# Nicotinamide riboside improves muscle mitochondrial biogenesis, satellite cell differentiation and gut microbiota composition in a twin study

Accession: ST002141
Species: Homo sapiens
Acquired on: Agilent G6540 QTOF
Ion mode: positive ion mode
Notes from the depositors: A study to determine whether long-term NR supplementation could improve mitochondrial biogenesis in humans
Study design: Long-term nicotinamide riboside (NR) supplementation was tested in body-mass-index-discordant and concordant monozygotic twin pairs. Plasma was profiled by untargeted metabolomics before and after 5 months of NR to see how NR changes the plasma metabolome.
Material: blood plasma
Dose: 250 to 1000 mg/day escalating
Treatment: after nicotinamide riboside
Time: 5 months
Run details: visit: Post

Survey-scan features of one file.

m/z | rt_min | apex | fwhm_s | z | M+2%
124.087 | 0.97 | 3.4e3 | 33 | - | -
103.955 | 0.97 | 3.2e3 | 18 | - | -
755.606 | 0.97 | 2.6e3 | 6 | - | -
666.333 | 0.98 | 1.5e4 | 4 | 1 | 22
338.342 | 0.98 | 1.2e4 | 34 | - | -
144.982 | 0.98 | 9.3e3 | 17 | - | -
202.181 | 0.98 | 3.4e3 | 3 | 1 | -
330.229 | 0.98 | 3.0e3 | 4 | - | -
468.389 | 0.98 | 2.5e3 | 51 | - | -
729.592 | 0.99 | 7.8e4 | 5 | 1 | 29
727.575 | 0.99 | 1.1e4 | 6 | 1 | -
274.184 | 0.99 | 5.7e3 | 2 | 1 | -
386.290 | 1.00 | 1.8e4 | 3 | 1 | -
388.306 | 1.00 | 1.4e4 | 3 | 1 | -
410.290 | 1.00 | 4.1e3 | 4 | 1 | -
343.296 | 1.00 | 3.0e3 | 4 | - | -
725.558 | 1.01 | 5.5e3 | 5 | 1 | -
717.590 | 1.01 | 4.8e3 | 5 | 1 | 13
715.575 | 1.01 | 3.2e3 | 6 | 1 | -
339.345 | 1.01 | 3.0e3 | 34 | - | -
144.139 | 1.01 | 2.6e3 | 3 | - | -
703.576 | 1.02 | 3.0e5 | 6 | 1 | 9
184.074 | 1.02 | 4.5e3 | 7 | - | -
702.564 | 1.03 | 6.2e4 | 6 | - | -
384.275 | 1.03 | 4.1e3 | 4 | 1 | -
286.202 | 1.05 | 2.9e5 | 4 | 1 | 2
61.040 | 1.05 | 2.7e4 | 3 | - | -
180.066 | 1.05 | 5.5e3 | 4 | 1 | -
121.072 | 1.05 | 4.1e3 | 4 | - | -
274.202 | 1.05 | 2.9e3 | 3 | 1 | -
701.561 | 1.06 | 1.5e5 | 6 | - | -
689.559 | 1.07 | 1.7e4 | 5 | 1 | 12
193.097 | 1.07 | 2.7e3 | 2 | - | -
675.544 | 1.09 | 7.2e4 | 5 | 1 | 9
673.528 | 1.10 | 2.0e4 | 5 | 1 | -
432.311 | 1.10 | 9.3e3 | 4 | 1 | 8
414.301 | 1.10 | 7.8e3 | 4 | 1 | 6
360.274 | 1.11 | 1.7e4 | 3 | 1 | -
220.118 | 1.11 | 5.9e3 | 4 | - | -
566.427 | 1.11 | 3.3e3 | 4 | 1 | -
494.357 | 1.11 | 3.1e3 | 4 | 1 | -
142.123 | 1.12 | 4.5e3 | 5 | - | -
647.512 | 1.13 | 7.0e3 | 5 | 1 | 12
358.258 | 1.13 | 6.9e3 | 4 | 1 | -
450.321 | 1.13 | 2.9e3 | 4 | 1 | -
120.065 | 1.14 | 7.9e3 | 4 | - | -
284.186 | 1.15 | 5.9e3 | 3 | 1 | -
139.050 | 1.15 | 5.0e3 | 3 | - | -
452.394 | 1.15 | 2.7e3 | 45 | - | -
260.186 | 1.16 | 5.5e4 | 3 | 1 | 2
508.376 | 1.16 | 4.0e3 | 4 | 1 | -
103.955 | 1.16 | 2.5e3 | 16 | - | -
192.160 | 1.17 | 2.0e4 | 3 | 1 | -
302.196 | 1.18 | 3.5e3 | 3 | - | -
550.387 | 1.18 | 2.8e3 | 4 | 1 | -
568.340 | 1.19 | 3.4e4 | 4 | 1 | 19
506.360 | 1.20 | 4.7e3 | 4 | 1 | -
144.138 | 1.20 | 2.8e3 | 3 | - | -
544.339 | 1.21 | 6.9e4 | 4 | 1 | -
524.371 | 1.22 | 2.0e5 | 4 | 1 | 5
546.354 | 1.22 | 2.6e4 | 4 | 1 | 13
595.348 | 1.22 | 3.7e3 | 5 | 1 | -
1047.732 | 1.23 | 3.1e3 | 3 | 1 | 13
522.356 | 1.24 | 2.1e5 | 4 | 1 | -
480.345 | 1.24 | 4.4e4 | 4 | 1 | 6
1045.717 | 1.24 | 4.7e3 | 3 | 1 | -
542.324 | 1.25 | 2.7e4 | 4 | 1 | -
144.982 | 1.26 | 8.0e3 | 17 | - | -
258.170 | 1.26 | 3.3e3 | 3 | - | -
510.355 | 1.27 | 1.0e4 | 4 | 1 | 7
118.123 | 1.27 | 3.6e3 | 3 | - | -
592.469 | 1.27 | 3.2e3 | 4 | 1 | 27
520.341 | 1.28 | 3.3e5 | 4 | 1 | -
1015.674 | 1.29 | 2.7e4 | 3 | 1 | 28
552.401 | 1.29 | 5.2e3 | 4 | 1 | -
496.341 | 1.30 | 1.0e6 | 3 | 1 | 4
332.244 | 1.30 | 6.0e4 | 3 | 1 | 2
991.674 | 1.30 | 5.8e4 | 3 | 1 | 17
478.330 | 1.30 | 3.4e3 | 4 | 1 | -
534.296 | 1.30 | 3.0e3 | 4 | 1 | 17
1063.674 | 1.31 | 2.3e4 | 3 | 1 | -
550.387 | 1.31 | 1.7e4 | 4 | 1 | -
518.323 | 1.31 | 1.2e4 | 4 | 1 | -
568.341 | 1.32 | 2.8e5 | 4 | 1 | 19
1039.673 | 1.32 | 1.4e4 | 3 | 1 | -
1135.672 | 1.32 | 3.3e3 | 2 | 1 | -
570.457 | 1.32 | 2.5e3 | 155 | - | -
494.325 | 1.33 | 2.6e4 | 4 | 1 | -
1019.704 | 1.33 | 1.2e4 | 3 | 1 | 15
1111.673 | 1.33 | 6.7e3 | 2 | 1 | 61
1087.673 | 1.33 | 6.2e3 | 4 | 1 | -
538.386 | 1.33 | 3.5e3 | 4 | 1 | -
566.322 | 1.33 | 2.8e3 | 3 | 1 | -
590.381 | 1.33 | 2.6e3 | 3 | 1 | -
544.341 | 1.34 | 3.9e5 | 4 | 1 | -
1091.703 | 1.34 | 7.2e3 | 4 | 1 | 47
546.355 | 1.35 | 1.1e5 | 5 | 1 | 13
1067.704 | 1.35 | 2.1e4 | 4 | 1 | -
482.324 | 1.35 | 4.8e3 | 4 | 1 | -
1089.686 | 1.35 | 4.7e3 | 5 | 1 | -
158.104 | 1.35 | 4.5e3 | 5 | - | -
114.066 | 1.36 | 2.3e6 | 4 | 1 | -
227.126 | 1.36 | 1.2e6 | 3 | 1 | 1
524.372 | 1.36 | 9.0e5 | 4 | 1 | 5
1047.734 | 1.36 | 2.8e4 | 4 | 1 | 17
86.071 | 1.36 | 1.1e4 | 4 | 1 | -
59.060 | 1.36 | 4.2e3 | 4 | - | -
289.047 | 1.37 | 1.2e4 | 5 | 1 | 50
199.156 | 1.37 | 7.4e3 | 3 | - | -
1070.717 | 1.37 | 3.1e3 | 6 | 1 | 26
1045.720 | 1.38 | 5.1e4 | 4 | 1 | -
1065.688 | 1.38 | 1.7e4 | 4 | 1 | -
86.096 | 1.38 | 1.2e4 | 3 | - | -
158.154 | 1.38 | 5.6e3 | 3 | 1 | -
522.357 | 1.39 | 1.3e6 | 4 | 1 | -
542.326 | 1.39 | 1.8e5 | 4 | 1 | -
246.171 | 1.39 | 3.8e4 | 4 | 1 | 2
1043.705 | 1.40 | 6.0e4 | 4 | 1 | -
1063.674 | 1.40 | 1.6e4 | 3 | 1 | -
280.155 | 1.40 | 7.9e3 | 3 | 1 | -
1031.704 | 1.40 | 4.9e3 | 3 | 1 | -
1041.688 | 1.41 | 8.4e4 | 3 | 1 | -
510.356 | 1.41 | 7.7e4 | 4 | 1 | 5
468.308 | 1.41 | 1.2e4 | 3 | 1 | -
1061.657 | 1.41 | 1.1e4 | 2 | 1 | -
1029.689 | 1.41 | 8.6e3 | 3 | - | -
585.271 | 1.41 | 8.0e3 | 3 | 1 | 7
469.310 | 1.41 | 2.8e3 | 5 | - | -
520.340 | 1.43 | 2.3e6 | 3 | 1 | -
1039.673 | 1.43 | 1.3e5 | 2 | 1 | -
508.341 | 1.43 | 1.2e4 | 2 | 1 | -
502.328 | 1.43 | 3.4e3 | 4 | 1 | -
558.294 | 1.43 | 3.3e3 | 4 | 1 | -
1104.601 | 1.43 | 3.0e3 | 3 | 1 | -
1037.656 | 1.44 | 8.5e3 | 4 | 1 | -
1005.689 | 1.44 | 5.8e3 | 4 | 1 | 16
1080.601 | 1.44 | 3.3e3 | 4 | 1 | 21
1015.674 | 1.45 | 3.7e5 | 3 | 1 | 26
508.374 | 1.45 | 1.9e4 | 4 | 1 | -
1511.004 | 1.45 | 6.0e3 | 3 | 1 | 46
125.000 | 1.45 | 4.7e3 | 5 | - | -
1003.691 | 1.45 | 4.6e3 | 4 | 1 | -
258.112 | 1.45 | 2.5e3 | 5 | - | -
496.341 | 1.46 | 6.2e6 | 4 | 1 | 4
991.675 | 1.46 | 8.0e5 | 3 | 1 | 16
184.074 | 1.46 | 2.2e4 | 5 | 1 | -
1013.652 | 1.46 | 1.4e4 | 6 | 1 | -
1487.003 | 1.46 | 1.0e4 | 3 | 1 | 36
478.329 | 1.46 | 1.0e4 | 4 | 1 | -
258.110 | 1.46 | 2.5e3 | 7 | - | -
142.086 | 1.47 | 2.7e3 | 6 | - | -
518.324 | 1.48 | 5.4e4 | 5 | 1 | -
989.661 | 1.48 | 3.5e4 | 4 | 1 | -
534.296 | 1.48 | 7.2e3 | 6 | 1 | 14
494.326 | 1.50 | 2.6e5 | 4 | 1 | -
977.661 | 1.50 | 5.6e3 | 3 | 1 | 18
480.345 | 1.50 | 2.7e3 | 5 | 1 | -
987.643 | 1.50 | 2.5e3 | 3 | 1 | -
482.325 | 1.51 | 6.5e4 | 3 | 1 | 5
202.180 | 1.51 | 2.4e4 | 3 | 1 | -
516.307 | 1.51 | 2.7e3 | 4 | 1 | -
482.358 | 1.52 | 4.5e4 | 3 | 1 | -
132.102 | 1.52 | 2.6e3 | 4 | - | -
137.046 | 1.54 | 4.4e4 | 3 | 1 | -
266.139 | 1.54 | 9.9e3 | 3 | 1 | -
286.103 | 1.54 | 3.1e3 | 4 | - | -
250.104 | 1.54 | 2.8e3 | 5 | - | -
154.061 | 1.54 | 2.6e3 | 3 | - | -
963.641 | 1.56 | 2.6e3 | 3 | 1 | -
247.145 | 1.57 | 5.0e5 | 4 | 1 | 1
468.309 | 1.57 | 8.8e4 | 4 | 1 | 4
188.071 | 1.57 | 4.0e4 | 3 | 1 | 1
60.080 | 1.57 | 1.3e4 | 4 | 1 | -
146.060 | 1.57 | 4.9e3 | 4 | 1 | -
118.065 | 1.57 | 2.7e3 | 4 | - | -
144.081 | 1.57 | 2.6e3 | 6 | - | -
244.155 | 1.58 | 5.8e3 | 3 | 1 | -
490.291 | 1.58 | 3.2e3 | 4 | 1 | -
257.150 | 1.63 | 4.6e3 | 4 | 1 | -
166.073 | 1.64 | 1.3e4 | 4 | 1 | -
76.076 | 1.64 | 4.2e3 | 3 | - | -
112.050 | 1.64 | 2.6e3 | 3 | - | -
258.109 | 1.65 | 3.4e3 | 3 | - | -
304.213 | 1.68 | 7.4e4 | 4 | 1 | 2
232.155 | 1.71 | 8.7e4 | 3 | 1 | 2
181.053 | 1.71 | 5.2e3 | 3 | - | -
143.118 | 1.71 | 3.0e3 | 4 | 1 | -
245.150 | 1.72 | 3.4e3 | 4 | - | -
526.293 | 1.73 | 7.0e3 | 4 | 1 | -
502.293 | 1.76 | 4.6e3 | 6 | 1 | -
281.114 | 1.80 | 2.5e3 | 4 | - | -
528.301 | 1.80 | 2.5e3 | 5 | - | -
134.117 | 1.84 | 5.6e3 | 4 | 1 | -
226.083 | 1.84 | 2.5e3 | 4 | - | -
312.131 | 1.85 | 3.4e3 | 5 | - | -
478.293 | 1.87 | 3.7e3 | 4 | 1 | -
243.134 | 1.88 | 8.2e3 | 4 | 1 | -
271.093 | 1.88 | 6.9e3 | 3 | 1 | -
265.116 | 1.88 | 2.9e3 | 4 | - | -
199.083 | 1.89 | 3.8e3 | 4 | - | -
540.366 | 1.89 | 2.9e3 | 5 | 1 | -
454.293 | 1.92 | 2.5e3 | 5 | 1 | -
240.102 | 1.93 | 6.6e3 | 4 | 1 | -
192.106 | 1.95 | 3.6e3 | 3 | 1 | -
526.293 | 1.98 | 4.8e4 | 4 | 1 | 10
548.275 | 1.98 | 1.0e4 | 4 | 1 | 12
1051.578 | 1.98 | 3.1e3 | 3 | 1 | 32
1027.577 | 2.00 | 2.5e3 | 3 | 1 | 31
502.293 | 2.02 | 2.6e4 | 4 | 1 | -
524.274 | 2.02 | 7.3e3 | 4 | 1 | -
352.165 | 2.02 | 3.5e3 | 4 | 1 | -
512.335 | 2.05 | 2.0e4 | 6 | 1 | 6
504.305 | 2.05 | 4.9e3 | 5 | 1 | -
482.325 | 2.06 | 9.6e3 | 4 | 1 | 5
265.119 | 2.09 | 1.2e5 | 4 | 1 | 2
287.101 | 2.09 | 4.4e4 | 4 | 1 | 2
480.309 | 2.09 | 9.2e3 | 5 | 1 | -
551.212 | 2.09 | 7.2e3 | 3 | 1 | -
130.050 | 2.09 | 4.3e3 | 4 | - | -
309.156 | 2.10 | 1.5e4 | 5 | - | -
303.075 | 2.10 | 6.4e3 | 4 | 1 | 10
310.165 | 2.10 | 3.0e3 | 5 | - | -
478.293 | 2.16 | 2.2e4 | 5 | 1 | -
500.276 | 2.16 | 7.5e3 | 9 | 1 | -
338.342 | 2.19 | 5.8e3 | 95 | - | -
245.187 | 2.19 | 3.2e3 | 4 | 1 | -
454.293 | 2.21 | 1.3e4 | 4 | 1 | 7
476.275 | 2.21 | 5.1e3 | 5 | 1 | -
130.061 | 2.23 | 3.9e3 | 4 | - | -
160.133 | 2.24 | 8.7e4 | 4 | 1 | -
218.139 | 2.25 | 8.0e4 | 4 | 1 | 1
296.150 | 2.28 | 3.1e3 | 4 | - | -
137.071 | 2.39 | 4.0e4 | 4 | 1 | -
394.353 | 2.39 | 4.3e3 | 155 | - | -
408.368 | 2.44 | 2.5e3 | 109 | - | -
144.982 | 2.47 | 8.9e3 | 104 | - | -
160.133 | 2.57 | 7.4e3 | 4 | - | -
276.182 | 2.57 | 6.2e3 | 4 | 1 | -
279.171 | 2.58 | 1.1e5 | 4 | 1 | 2
121.051 | 2.58 | 9.7e3 | 105 | - | -
310.311 | 2.66 | 3.9e3 | 106 | - | -
103.955 | 2.66 | 3.1e3 | 104 | - | -
284.295 | 2.68 | 2.7e3 | 108 | - | -
228.196 | 2.75 | 2.5e3 | 103 | - | -
468.389 | 2.80 | 2.6e3 | 101 | - | -
158.118 | 2.83 | 7.9e3 | 4 | 1 | -
167.074 | 2.84 | 5.7e3 | 4 | 1 | 10
526.431 | 2.93 | 3.5e3 | 113 | - | -
118.086 | 2.94 | 5.1e3 | 98 | - | -
231.171 | 3.08 | 3.3e4 | 5 | 1 | -
438.379 | 3.10 | 4.8e3 | 155 | - | -
146.980 | 3.12 | 4.2e3 | 103 | - | -
84.911 | 3.14 | 6.3e3 | 4 | - | -
85.028 | 3.21 | 4.5e3 | 5 | 1 | -
204.124 | 3.22 | 1.8e6 | 5 | 1 | 1
144.102 | 3.22 | 3.5e3 | 5 | - | -
145.050 | 3.23 | 5.4e3 | 5 | 1 | -
242.079 | 3.29 | 7.5e3 | 4 | 1 | -
710.651 | 3.29 | 3.9e3 | 7 | 1 | -
796.610 | 3.29 | 2.5e3 | 7 | - | -
542.729 | 3.30 | 5.9e3 | 7 | 1 | 59
794.611 | 3.30 | 3.2e3 | 7 | - | -
880.570 | 3.30 | 3.0e3 | 7 | - | -
1048.492 | 3.30 | 2.9e3 | 7 | 1 | 49
626.690 | 3.31 | 3.1e3 | 8 | 1 | 61
962.533 | 3.31 | 3.0e3 | 7 | 1 | 92
79.990 | 3.33 | 4.2e4 | 9 | - | -
206.886 | 3.33 | 1.6e4 | 6 | 1 | 25
458.769 | 3.33 | 4.9e3 | 7 | - | -
878.572 | 3.33 | 3.2e3 | 7 | - | -
122.924 | 3.34 | 5.2e4 | 6 | 1 | 16
290.846 | 3.34 | 1.8e4 | 7 | 1 | 28
415.280 | 3.35 | 2.5e3 | 7 | 1 | 12
81.988 | 3.36 | 4.0e3 | 9 | - | -
158.118 | 3.41 | 3.0e3 | 6 | - | -
112.896 | 3.42 | 2.2e4 | 6 | - | -
376.297 | 3.42 | 2.8e3 | 2 | - | -
1008.074 | 3.42 | 2.5e3 | 3 | - | -
114.893 | 3.43 | 1.0e4 | 5 | - | -
186.828 | 3.43 | 2.5e3 | 14 | - | -
262.758 | 3.44 | 3.3e3 | 16 | - | -
336.690 | 3.44 | 3.1e3 | 13 | - | -
338.342 | 3.53 | 3.8e4 | 6 | 1 | 4
173.092 | 3.53 | 3.7e3 | 7 | 1 | -
158.067 | 3.54 | 2.9e3 | 9 | - | -
146.117 | 3.59 | 3.0e4 | 6 | 1 | -
382.379 | 3.59 | 5.9e3 | 9 | - | -
438.378 | 3.61 | 4.1e3 | 69 | - | -
526.431 | 3.76 | 3.2e3 | 64 | - | -
286.129 | 3.78 | 5.8e3 | 6 | 1 | -
394.352 | 3.79 | 3.8e3 | 70 | - | -
262.165 | 3.80 | 3.7e3 | 5 | - | -
310.311 | 3.81 | 3.2e3 | 32 | - | -
79.990 | 3.82 | 3.7e3 | 30 | - | -
144.102 | 3.86 | 1.8e5 | 6 | 1 | -
175.108 | 3.86 | 3.3e3 | 7 | - | -
482.404 | 3.90 | 3.7e3 | 70 | 1 | 8
130.159 | 3.98 | 3.2e3 | 48 | - | -
178.086 | 3.99 | 4.0e3 | 6 | - | -
198.128 | 4.00 | 3.1e3 | 45 | - | -
118.086 | 4.06 | 2.2e6 | 5 | 1 | -
235.165 | 4.06 | 6.0e4 | 4 | 1 | 2
59.073 | 4.06 | 1.2e4 | 5 | 1 | -
156.042 | 4.06 | 1.0e4 | 5 | 1 | 11
162.124 | 4.06 | 9.5e3 | 7 | 1 | -
58.065 | 4.06 | 8.3e3 | 5 | - | -
273.120 | 4.06 | 2.9e3 | 4 | - | -
176.139 | 4.07 | 9.6e3 | 5 | 1 | -
257.146 | 4.07 | 3.9e3 | 4 | 1 | -
140.068 | 4.07 | 3.9e3 | 5 | 1 | -
130.086 | 4.21 | 5.7e4 | 4 | 1 | -
84.081 | 4.22 | 4.0e3 | 4 | - | -
166.087 | 4.24 | 3.9e5 | 4 | 1 | 1
120.081 | 4.24 | 5.8e4 | 4 | 1 | -
131.049 | 4.24 | 2.7e3 | 4 | - | -
132.102 | 4.32 | 5.7e5 | 4 | 1 | 1
86.096 | 4.32 | 1.0e5 | 4 | 1 | -
186.113 | 4.32 | 1.1e4 | 4 | 1 | -
205.098 | 4.35 | 3.3e5 | 4 | 1 | 1
243.053 | 4.35 | 1.3e4 | 3 | 1 | -
159.092 | 4.35 | 8.3e3 | 3 | 1 | -
146.060 | 4.35 | 6.4e3 | 4 | 1 | -
144.081 | 4.35 | 3.8e3 | 4 | - | -
249.062 | 4.35 | 2.5e3 | 4 | - | -
188.071 | 4.36 | 9.7e4 | 4 | 1 | 1
132.081 | 4.36 | 3.5e3 | 3 | - | -
409.187 | 4.36 | 3.2e3 | 3 | - | -
143.073 | 4.36 | 3.2e3 | 3 | - | -
192.066 | 4.36 | 3.0e3 | 4 | - | -
118.065 | 4.36 | 3.0e3 | 4 | - | -
209.093 | 4.37 | 1.9e4 | 4 | 1 | -
176.129 | 4.37 | 6.7e3 | 4 | 1 | -
144.982 | 4.37 | 5.5e3 | 51 | - | -
151.096 | 4.39 | 3.0e3 | 19 | - | -
72.080 | 4.40 | 2.9e3 | 4 | - | -
130.086 | 4.43 | 5.1e3 | 4 | - | -
144.102 | 4.44 | 1.3e4 | 4 | 1 | -
121.051 | 4.44 | 7.4e3 | 37 | - | -
194.118 | 4.44 | 3.2e3 | 38 | - | -
146.980 | 4.44 | 2.9e3 | 38 | - | -
229.155 | 4.45 | 1.9e4 | 5 | 1 | 3
338.341 | 4.45 | 3.4e3 | 26 | - | -
230.157 | 4.46 | 3.0e3 | 6 | 1 | -
148.097 | 4.50 | 3.3e4 | 3 | 1 | -
248.149 | 4.53 | 1.3e4 | 5 | 1 | 2
138.055 | 4.54 | 4.5e5 | 4 | 1 | 1
132.102 | 4.54 | 3.5e5 | 3 | 1 | 1
86.096 | 4.54 | 6.7e4 | 3 | 1 | -
144.102 | 4.58 | 3.3e3 | 3 | - | -
122.081 | 4.65 | 2.6e3 | 10 | - | -
195.123 | 4.66 | 2.7e3 | 43 | - | -
64.016 | 4.71 | 3.1e4 | 9 | - | -
226.951 | 4.72 | 8.7e4 | 5 | 1 | 1
90.977 | 4.72 | 7.3e4 | 5 | 1 | 1
158.964 | 4.72 | 3.3e4 | 5 | 1 | -
362.925 | 4.72 | 1.7e4 | 6 | 1 | 3
430.912 | 4.72 | 1.4e4 | 7 | 1 | 4
294.938 | 4.72 | 1.2e4 | 5 | 1 | -
498.900 | 4.72 | 1.1e4 | 8 | 1 | 5
702.860 | 4.72 | 6.3e3 | 10 | - | -
838.834 | 4.72 | 6.1e3 | 11 | - | -
770.848 | 4.72 | 5.9e3 | 11 | 1 | 5
566.886 | 4.74 | 8.3e3 | 10 | 1 | 5
634.873 | 4.74 | 7.0e3 | 10 | 1 | 6
974.809 | 4.74 | 5.0e3 | 10 | - | -
105.042 | 4.74 | 4.4e3 | 9 | 1 | -
282.119 | 4.74 | 4.0e3 | 4 | 1 | -
906.822 | 4.76 | 5.0e3 | 11 | - | -
1042.796 | 4.76 | 4.3e3 | 10 | - | -
1450.718 | 4.77 | 2.5e3 | 9 | - | -
1382.731 | 4.78 | 2.7e3 | 9 | - | -
1178.770 | 4.79 | 4.0e3 | 10 | - | -
1246.757 | 4.79 | 3.4e3 | 10 | - | -
1314.743 | 4.80 | 3.6e3 | 10 | - | -
1110.782 | 4.81 | 3.9e3 | 10 | 1 | 12
161.129 | 4.86 | 5.1e3 | 4 | 1 | -
150.058 | 4.89 | 1.7e4 | 3 | 1 | 6
203.139 | 4.97 | 7.8e3 | 3 | 1 | -
144.982 | 4.97 | 5.1e3 | 14 | - | -
213.000 | 5.04 | 7.0e3 | 3 | 1 | -
783.026 | 5.04 | 2.8e3 | 3 | - | -
280.986 | 5.04 | 2.5e3 | 5 | - | -
403.009 | 5.05 | 6.4e3 | 3 | 1 | -
593.017 | 5.05 | 3.0e3 | 3 | - | -
761.046 | 5.05 | 2.5e3 | 2 | 1 | -
118.086 | 5.12 | 2.0e5 | 3 | 1 | 1
72.081 | 5.12 | 4.9e4 | 2 | 1 | -
510.301 | 5.12 | 7.7e3 | 2 | 1 | -
532.283 | 5.12 | 4.5e3 | 3 | 1 | -
148.096 | 5.12 | 3.2e3 | 2 | - | -
162.112 | 5.13 | 3.7e6 | 3 | 1 | 1
184.094 | 5.13 | 1.2e4 | 3 | 1 | -
323.217 | 5.13 | 4.2e3 | 3 | 1 | -
158.964 | 5.13 | 3.0e3 | 4 | - | -
116.071 | 5.14 | 4.4e5 | 3 | 1 | -
70.065 | 5.14 | 4.1e4 | 4 | 1 | -
160.034 | 5.14 | 9.1e3 | 3 | 1 | -
138.053 | 5.14 | 6.6e3 | 3 | - | -
229.155 | 5.23 | 1.1e4 | 7 | 1 | -
205.067 | 5.25 | 2.9e3 | 4 | - | -
